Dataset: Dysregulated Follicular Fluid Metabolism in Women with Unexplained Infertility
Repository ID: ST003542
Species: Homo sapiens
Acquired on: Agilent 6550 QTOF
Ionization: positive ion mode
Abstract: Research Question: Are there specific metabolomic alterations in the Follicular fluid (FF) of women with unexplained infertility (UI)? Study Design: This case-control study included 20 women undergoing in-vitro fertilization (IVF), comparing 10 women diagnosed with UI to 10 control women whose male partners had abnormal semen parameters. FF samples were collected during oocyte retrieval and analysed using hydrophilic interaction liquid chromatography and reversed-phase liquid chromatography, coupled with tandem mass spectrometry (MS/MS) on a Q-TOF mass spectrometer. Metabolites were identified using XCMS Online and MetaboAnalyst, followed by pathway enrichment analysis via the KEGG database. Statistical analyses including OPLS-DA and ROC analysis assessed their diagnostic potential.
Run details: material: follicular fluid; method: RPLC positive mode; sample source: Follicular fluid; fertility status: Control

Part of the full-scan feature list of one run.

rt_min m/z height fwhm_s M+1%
7.56 226.2136 2.8e3 20 -
7.56 450.2117 2.5e3 13 -
7.61 696.4289 1.7e4 13 -
7.61 371.1930 1.5e4 37 -
7.61 273.1810 9.7e3 64 -
7.61 501.3027 8.9e3 61 -
7.61 417.2524 3.9e3 33 -
7.61 494.2763 3.7e3 23 -
7.61 389.2612 3.1e3 23 -
7.61 278.2436 3.0e3 23 -
7.61 146.1021 2.7e3 31 -
7.68 325.1892 1.3e4 30 -
7.68 974.5612 6.3e3 13 -
7.68 361.2305 5.3e3 43 -
7.68 269.2445 4.8e3 60 -
7.68 466.2859 4.5e3 33 -
7.68 259.1661 4.5e3 104 -
7.68 332.2733 3.9e3 30 -
7.68 464.3662 3.5e3 25 -
7.68 199.1653 2.9e3 27 -
7.73 327.2275 9.8e3 55 -
7.73 343.1263 8.6e3 29 -
7.73 824.4744 7.3e3 13 -
7.73 421.2544 5.5e3 13 -
7.73 450.3186 4.7e3 26 -
7.73 466.3450 4.1e3 25 -
7.73 195.0989 4.0e3 56 -
7.73 421.1700 3.7e3 25 -
7.73 426.3001 3.3e3 23 -
7.73 163.0724 2.9e3 17 -
7.78 352.3015 1.4e4 23 -
7.78 345.2373 1.2e4 40 29
7.78 394.2896 1.1e4 49 -
7.78 453.2929 7.6e3 85 -
7.78 258.2384 7.4e3 32 -
7.78 294.2385 5.6e3 42 -
7.78 283.2368 5.6e3 59 -
7.78 283.1082 4.5e3 23 -
7.78 153.0707 3.6e3 19 -
7.78 247.2021 3.3e3 23 -
